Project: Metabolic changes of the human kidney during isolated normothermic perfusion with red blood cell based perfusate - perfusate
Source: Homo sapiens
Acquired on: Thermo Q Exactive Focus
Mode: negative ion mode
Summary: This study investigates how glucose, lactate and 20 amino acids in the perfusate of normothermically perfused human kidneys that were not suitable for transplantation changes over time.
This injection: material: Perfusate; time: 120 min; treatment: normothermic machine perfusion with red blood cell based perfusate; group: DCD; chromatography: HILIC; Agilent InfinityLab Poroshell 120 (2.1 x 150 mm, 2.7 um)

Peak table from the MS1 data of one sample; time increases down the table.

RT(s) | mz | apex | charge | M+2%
624 | 116.921 | 4.6e4 | - | -
625 | 304.078 | 6.9e4 | - | -
625 | 170.043 | 2.7e5 | 1 | -
625 | 187.965 | 1.1e5 | - | -
625 | 298.114 | 7.7e4 | - | -
625 | 100.933 | 3.3e4 | - | -
625 | 125.900 | 3.1e4 | - | -
625 | 157.050 | 1.5e5 | - | -
625 | 160.061 | 7.8e4 | - | -
625 | 172.098 | 2.9e4 | - | -
626 | 370.077 | 1.1e5 | 1 | -
626 | 308.060 | 5.8e4 | - | -
626 | 173.093 | 4.9e4 | - | -
626 | 181.014 | 2.9e4 | - | -
626 | 244.055 | 5.0e4 | - | -
626 | 286.042 | 3.8e4 | - | -
627 | 259.091 | 1.1e5 | - | -
627 | 132.923 | 7.6e4 | - | -
627 | 214.039 | 5.9e4 | - | -
627 | 248.989 | 3.8e4 | - | -
627 | 200.054 | 9.8e4 | - | -
627 | 202.033 | 3.1e4 | - | -
627 | 304.052 | 1.7e5 | 1 | 7
627 | 186.077 | 1.1e5 | - | -
627 | 404.104 | 3.8e4 | - | -
628 | 151.026 | 2.1e5 | - | -
628 | 292.016 | 7.7e4 | - | -
628 | 123.988 | 6.4e4 | - | -
628 | 264.001 | 3.0e4 | - | -
628 | 130.062 | 5.1e4 | - | -
628 | 122.032 | 4.3e4 | - | -
628 | 125.900 | 3.1e4 | - | -
629 | 160.081 | 4.2e4 | - | -
630 | 436.059 | 3.1e4 | - | -
630 | 217.976 | 3.7e4 | - | -
630 | 119.001 | 3.6e4 | - | -
631 | 405.136 | 5.2e4 | - | -
631 | 122.032 | 4.5e4 | - | -
631 | 119.069 | 4.5e4 | - | -
632 | 130.062 | 2.3e5 | - | -
633 | 122.033 | 4.6e4 | - | -
633 | 125.900 | 2.9e4 | - | -
634 | 271.102 | 4.7e4 | - | -
635 | 215.039 | 8.2e4 | - | -
635 | 417.148 | 6.2e4 | - | -
636 | 212.066 | 5.5e4 | - | -
636 | 152.044 | 4.7e4 | - | -
638 | 143.035 | 7.3e4 | - | -
639 | 217.108 | 9.1e4 | - | -
639 | 231.087 | 3.9e4 | - | -
639 | 237.949 | 3.8e4 | - | -
639 | 119.069 | 4.6e4 | - | -
640 | 235.953 | 1.4e5 | - | -
640 | 152.986 | 3.6e4 | - | -
641 | 98.972 | 8.5e4 | - | -
641 | 382.107 | 5.8e4 | - | -
641 | 615.174 | 4.5e4 | - | -
641 | 144.030 | 4.0e4 | - | -
642 | 189.012 | 6.4e4 | - | -
642 | 138.019 | 5.5e4 | - | -
642 | 122.032 | 4.3e4 | - | -
642 | 215.092 | 3.3e4 | - | -
643 | 338.117 | 1.4e5 | 1 | -
643 | 142.979 | 6.0e4 | - | -
644 | 187.108 | 2.7e5 | - | -
644 | 173.045 | 8.5e4 | - | -
644 | 203.092 | 4.0e4 | - | -
644 | 132.030 | 4.2e4 | - | -
644 | 201.076 | 4.1e4 | - | -
645 | 74.025 | 1.8e5 | - | -
645 | 216.023 | 5.2e4 | - | -
645 | 125.900 | 2.9e4 | - | -
646 | 230.039 | 2.2e5 | - | -
646 | 331.063 | 1.1e5 | - | -
646 | 147.066 | 1.0e5 | - | -
646 | 290.036 | 7.3e4 | - | -
646 | 231.059 | 4.5e4 | - | -
646 | 233.103 | 3.6e4 | - | -
646 | 299.097 | 3.5e4 | - | -
646 | 313.112 | 8.9e4 | - | -
646 | 272.086 | 8.7e4 | - | -
646 | 319.026 | 8.0e4 | - | -
646 | 167.043 | 7.8e4 | - | -
646 | 189.076 | 7.1e4 | - | -
646 | 113.035 | 6.4e4 | - | -
646 | 278.000 | 5.6e4 | - | -
646 | 250.104 | 4.7e4 | - | -
646 | 221.066 | 3.8e4 | - | -
646 | 182.068 | 3.8e4 | - | -
646 | 317.047 | 3.4e4 | - | -
646 | 158.993 | 3.0e4 | - | -
647 | 227.064 | 8.2e4 | - | -
647 | 112.040 | 3.7e4 | - | -
647 | 122.032 | 4.7e4 | - | -
647 | 291.131 | 4.5e4 | - | -
647 | 187.024 | 4.1e4 | - | -
647 | 200.023 | 3.5e4 | - | -
648 | 203.056 | 1.2e5 | - | -
648 | 208.057 | 1.2e5 | - | -
648 | 146.059 | 5.6e4 | - | -
648 | 187.061 | 4.2e4 | - | -
648 | 281.027 | 3.4e4 | - | -
648 | 432.147 | 1.4e5 | 1 | -
648 | 200.997 | 8.0e4 | - | -
648 | 159.029 | 7.5e4 | - | -
648 | 189.040 | 7.2e4 | - | -
648 | 292.114 | 6.9e4 | - | -
648 | 202.072 | 6.8e4 | - | -
648 | 190.018 | 6.3e4 | - | -
648 | 284.919 | 5.8e4 | - | -
648 | 263.113 | 4.1e4 | - | -
648 | 159.970 | 3.8e4 | - | -
648 | 217.071 | 3.6e4 | - | -
648 | 219.087 | 3.5e4 | - | -
648 | 152.033 | 3.3e4 | - | -
648 | 125.900 | 3.2e4 | - | -
648 | 209.041 | 3.0e4 | - | -
649 | 139.016 | 2.7e5 | - | -
649 | 138.970 | 1.6e5 | - | -
649 | 132.030 | 1.1e5 | - | -
649 | 202.012 | 8.6e4 | - | -
649 | 191.056 | 7.8e4 | - | -
649 | 241.059 | 5.8e4 | - | -
649 | 157.986 | 5.3e4 | - | -
649 | 173.072 | 5.3e4 | - | -
649 | 140.986 | 5.2e4 | - | -
649 | 114.019 | 4.5e4 | - | -
649 | 182.986 | 4.3e4 | - | -
649 | 161.913 | 4.2e4 | - | -
649 | 237.894 | 3.0e4 | - | -
649 | 160.025 | 1.1e5 | - | -
649 | 244.987 | 1.0e5 | - | -
649 | 218.067 | 6.8e4 | - | -
649 | 289.103 | 3.6e4 | - | -
649 | 235.896 | 3.3e4 | - | -
649 | 157.014 | 3.2e4 | - | -
649 | 204.051 | 3.2e4 | - | -
650 | 238.941 | 1.5e5 | - | -
650 | 391.120 | 1.2e5 | - | -
650 | 232.046 | 7.7e4 | - | -
650 | 172.967 | 7.3e4 | - | -
650 | 161.009 | 5.4e4 | - | -
650 | 203.960 | 5.3e4 | - | -
650 | 418.131 | 3.8e4 | - | -
650 | 202.945 | 3.7e4 | - | -
650 | 272.883 | 3.4e4 | - | -
650 | 195.905 | 2.2e5 | - | -
650 | 274.824 | 8.3e4 | - | -
650 | 272.826 | 7.6e4 | - | -
650 | 272.062 | 6.4e4 | - | -
650 | 343.994 | 4.3e4 | - | -
650 | 190.035 | 4.3e4 | - | -
650 | 195.992 | 3.8e4 | - | -
650 | 265.148 | 3.7e4 | - | -
650 | 192.911 | 7.3e4 | - | -
650 | 240.000 | 6.4e4 | - | -
650 | 196.902 | 5.5e4 | - | -
650 | 195.915 | 5.3e4 | - | -
650 | 143.915 | 5.2e4 | - | -
650 | 222.946 | 3.4e4 | - | -
650 | 216.993 | 3.4e4 | - | -
650 | 243.062 | 3.3e4 | - | -
650 | 245.077 | 3.1e4 | - | -
651 | 195.051 | 2.6e5 | - | -
651 | 272.892 | 7.6e4 | - | -
651 | 276.988 | 4.6e4 | - | -
651 | 245.971 | 3.9e4 | - | -
651 | 96.986 | 3.6e4 | - | -
651 | 186.985 | 7.7e4 | - | -
651 | 168.980 | 6.8e4 | - | -
651 | 186.038 | 6.0e4 | - | -
651 | 401.129 | 3.1e4 | - | -
651 | 657.066 | 3.0e4 | - | -
652 | 316.044 | 5.8e4 | - | -
652 | 257.016 | 4.0e4 | - | -
652 | 125.900 | 3.5e4 | - | -
653 | 223.046 | 4.6e4 | - | -
653 | 185.989 | 3.2e4 | - | -
653 | 158.009 | 4.7e4 | - | -
653 | 119.070 | 4.2e4 | - | -
653 | 118.927 | 2.9e4 | - | -
654 | 140.986 | 4.9e4 | - | -
655 | 119.001 | 4.9e4 | - | -
655 | 173.071 | 4.8e4 | - | -
655 | 465.970 | 3.0e4 | - | -
655 | 369.982 | 2.2e5 | - | -
655 | 125.900 | 3.0e4 | - | -
656 | 220.119 | 8.0e4 | - | -
657 | 635.086 | 1.8e5 | 1 | 19
657 | 123.027 | 5.3e4 | - | -
657 | 698.006 | 9.5e4 | - | -
657 | 493.071 | 3.6e4 | - | -
658 | 173.081 | 1.8e5 | 1 | -
658 | 370.979 | 6.2e4 | - | -
658 | 317.039 | 9.3e4 | - | -
658 | 368.984 | 1.8e5 | - | -
658 | 697.007 | 1.7e5 | - | -
658 | 696.009 | 1.5e5 | - | -
658 | 634.087 | 1.4e5 | - | -
658 | 695.011 | 8.1e4 | - | -
658 | 471.048 | 4.3e4 | - | -
658 | 699.005 | 3.5e4 | 1 | -
658 | 452.045 | 3.4e4 | - | -
659 | 705.111 | 4.4e4 | - | -
659 | 302.005 | 4.2e4 | - | -
659 | 258.005 | 3.4e4 | - | -
659 | 182.996 | 1.1e5 | - | -
659 | 344.005 | 9.1e4 | - | -
659 | 317.538 | 3.9e4 | - | -
660 | 173.499 | 1.9e5 | - | -
660 | 174.994 | 1.6e5 | 2 | -
660 | 457.028 | 8.8e4 | - | -
660 | 194.927 | 8.6e4 | - | -
660 | 252.914 | 8.2e4 | - | -
660 | 196.885 | 6.8e4 | - | -
660 | 316.540 | 6.0e4 | - | -
660 | 176.933 | 3.4e4 | - | -
660 | 723.198 | 5.7e4 | - | -
660 | 272.866 | 3.4e4 | - | -
660 | 130.998 | 2.9e4 | - | -
661 | 282.961 | 5.3e4 | - | -
661 | 505.100 | 4.9e4 | - | -
661 | 155.078 | 1.4e5 | - | -
661 | 444.176 | 8.7e4 | - | -
661 | 179.072 | 5.0e4 | - | -
661 | 706.110 | 4.9e4 | 1 | -
661 | 164.513 | 2.8e5 | - | -
661 | 174.497 | 9.8e4 | 2 | -
661 | 138.074 | 4.2e4 | - | -
661 | 122.032 | 4.0e4 | - | -
662 | 156.087 | 1.4e5 | - | -
662 | 139.080 | 7.6e4 | - | -
662 | 405.027 | 4.6e4 | - | -
662 | 239.094 | 3.1e4 | - | -
662 | 188.056 | 1.2e5 | - | -
662 | 112.098 | 6.9e4 | - | -
662 | 159.095 | 6.1e4 | - | -
662 | 118.999 | 5.0e4 | - | -
662 | 433.131 | 4.3e4 | - | -
662 | 175.994 | 4.2e4 | - | -
662 | 125.900 | 3.0e4 | - | -
663 | 445.968 | 4.7e4 | - | -
663 | 288.083 | 4.5e4 | - | -
663 | 190.035 | 4.0e4 | - | -
664 | 677.038 | 1.0e5 | - | -
664 | 338.016 | 7.1e4 | 2 | -
664 | 393.661 | 5.5e4 | 2 | -
664 | 201.025 | 1.2e5 | - | -
664 | 444.970 | 8.4e4 | - | -
664 | 391.045 | 8.3e4 | - | -
664 | 678.037 | 8.1e4 | 1 | -
664 | 661.061 | 5.4e4 | - | -
664 | 662.060 | 5.2e4 | - | -
664 | 663.058 | 4.6e4 | - | -
664 | 140.986 | 4.5e4 | - | -
664 | 446.965 | 3.1e4 | - | -
665 | 315.056 | 1.2e5 | - | -
666 | 115.040 | 2.1e5 | - | -
666 | 600.137 | 8.3e4 | 1 | 27
666 | 411.019 | 7.8e4 | 1 | -
666 | 299.565 | 5.3e4 | 2 | -
666 | 359.107 | 1.6e5 | - | -
666 | 98.956 | 1.1e5 | - | -
666 | 157.025 | 8.7e4 | - | -
666 | 290.954 | 5.1e4 | - | -
666 | 439.106 | 5.0e4 | - | -
666 | 174.040 | 1.4e5 | - | -
666 | 335.034 | 9.6e4 | - | -
666 | 291.219 | 6.3e4 | - | -
666 | 358.143 | 5.5e4 | - | -
666 | 117.056 | 4.3e4 | - | -
666 | 140.986 | 4.2e4 | - | -
666 | 119.001 | 4.2e4 | - | -
667 | 384.045 | 2.0e5 | - | -
667 | 291.214 | 6.9e4 | - | -
667 | 115.004 | 6.7e4 | - | -
667 | 487.128 | 6.0e4 | - | -
667 | 328.865 | 3.3e4 | - | -
667 | 178.963 | 3.0e4 | - | -
667 | 160.935 | 3.8e4 | - | -
667 | 476.083 | 4.1e4 | - | -
668 | 321.040 | 1.2e5 | - | -
668 | 159.066 | 1.1e5 | - | -
668 | 124.040 | 5.3e4 | - | -
668 | 428.000 | 4.0e4 | - | -
668 | 88.040 | 2.0e5 | - | -
668 | 643.088 | 9.7e4 | 1 | -
668 | 159.939 | 5.3e4 | - | -
668 | 583.173 | 4.3e4 | - | -
668 | 163.955 | 3.7e4 | - | -
668 | 385.047 | 3.1e4 | - | -
669 | 143.071 | 7.9e4 | - | -
669 | 646.255 | 5.6e4 | - | -
669 | 321.541 | 4.7e4 | - | -
669 | 136.991 | 4.6e4 | - | -
669 | 486.060 | 3.3e4 | - | -
670 | 203.103 | 4.6e4 | - | -
670 | 161.045 | 2.2e5 | - | -
670 | 247.093 | 1.4e5 | - | -
670 | 423.038 | 7.5e4 | - | -
670 | 369.059 | 4.1e4 | - | -
671 | 130.948 | 1.4e5 | - | -
671 | 140.986 | 4.8e4 | - | -
671 | 98.967 | 4.6e4 | - | -
671 | 88.012 | 3.6e4 | - | -
671 | 88.040 | 1.9e5 | - | -
671 | 122.032 | 4.3e4 | - | -
671 | 96.986 | 3.2e4 | - | -
671 | 644.188 | 7.5e4 | - | -
672 | 217.003 | 1.3e5 | - | -
672 | 421.041 | 2.3e5 | 1 | -
672 | 166.509 | 4.7e4 | - | -
672 | 244.001 | 4.3e4 | - | -
672 | 687.139 | 1.1e5 | - | -
672 | 425.016 | 7.7e4 | - | -
672 | 77.298 | 3.5e4 | - | -
673 | 472.573 | 9.5e4 | - | -
673 | 660.069 | 7.8e4 | - | -
673 | 494.550 | 6.3e4 | 2 | -
673 | 340.020 | 4.8e4 | - | -
673 | 187.072 | 4.0e4 | - | -
673 | 88.040 | 1.8e5 | - | -
673 | 273.073 | 1.1e5 | - | -
673 | 332.027 | 6.1e4 | - | -
673 | 159.114 | 5.9e4 | - | -
673 | 169.976 | 4.9e4 | - | -
673 | 119.070 | 4.8e4 | - | -
673 | 411.033 | 3.6e4 | - | -
673 | 75.009 | 3.2e4 | - | -
673 | 311.018 | 5.2e4 | - | -
673 | 504.994 | 5.1e4 | - | -
673 | 144.030 | 3.1e4 | - | -
673 | 659.568 | 2.9e4 | - | -
674 | 337.019 | 7.2e4 | - | -
674 | 92.974 | 4.5e4 | - | -
674 | 131.035 | 1.9e5 | - | -
674 | 494.048 | 1.2e5 | - | -
674 | 164.510 | 9.9e4 | - | -
674 | 721.065 | 9.5e4 | 1 | -
674 | 294.091 | 6.8e4 | - | -
674 | 290.950 | 6.5e4 | - | -
674 | 343.065 | 4.7e4 | - | -
674 | 473.074 | 4.6e4 | 2 | -
674 | 638.095 | 4.6e4 | - | -
674 | 168.006 | 3.2e4 | - | -
674 | 269.066 | 3.0e4 | - | -
674 | 165.009 | 1.2e5 | 2 | -
674 | 212.005 | 5.0e4 | - | -
674 | 366.985 | 4.9e4 | - | -
674 | 377.024 | 4.6e4 | - | -
674 | 393.043 | 4.2e4 | - | -
674 | 946.143 | 3.8e4 | 1 | -
675 | 140.986 | 5.0e4 | - | -
675 | 308.552 | 3.6e4 | - | -
675 | 122.032 | 3.5e4 | - | -
675 | 160.061 | 5.5e4 | - | -
675 | 122.024 | 4.3e4 | - | -
675 | 637.590 | 3.3e4 | - | -
676 | 111.000 | 5.4e4 | - | -
676 | 329.185 | 3.3e4 | - | -
677 | 329.193 | 2.9e4 | - | -
678 | 416.095 | 8.4e4 | - | -
678 | 386.040 | 4.7e4 | - | -
678 | 125.900 | 3.5e4 | - | -
678 | 580.162 | 3.0e4 | - | -
678 | 180.066 | 3.0e4 | - | -
679 | 416.597 | 4.0e4 | - | -
679 | 555.153 | 8.6e4 | - | -
679 | 349.098 | 8.3e4 | - | -
679 | 140.917 | 7.9e4 | - | -
679 | 186.985 | 5.7e4 | - | -
679 | 119.069 | 4.9e4 | - | -
680 | 96.986 | 3.0e4 | - | -
680 | 228.876 | 5.8e4 | - | -
680 | 114.934 | 4.4e4 | - | -
681 | 187.024 | 4.5e4 | - | -
681 | 348.103 | 1.5e5 | - | -
681 | 171.006 | 5.8e4 | - | -
681 | 122.907 | 5.4e4 | - | -
681 | 143.915 | 4.2e4 | - | -
682 | 370.061 | 4.1e4 | - | -
682 | 126.056 | 5.4e4 | - | -
682 | 232.979 | 4.2e4 | - | -
682 | 308.060 | 3.1e4 | - | -
682 | 461.980 | 1.5e5 | - | -
682 | 463.978 | 1.4e5 | - | -
682 | 461.077 | 6.9e4 | 1 | -
682 | 364.055 | 4.6e4 | - | -
682 | 310.053 | 3.8e4 | - | -
682 | 505.166 | 3.1e4 | - | -
683 | 156.005 | 1.2e5 | - | -
683 | 175.036 | 7.6e4 | - | -
683 | 122.032 | 4.1e4 | - | -
683 | 436.058 | 3.3e4 | - | -
683 | 88.040 | 1.3e5 | - | -
683 | 157.005 | 6.6e4 | - | -
683 | 420.027 | 3.4e4 | - | -
683 | 167.011 | 3.0e4 | - | -
683 | 418.030 | 1.0e5 | - | -
683 | 205.071 | 8.3e4 | - | -
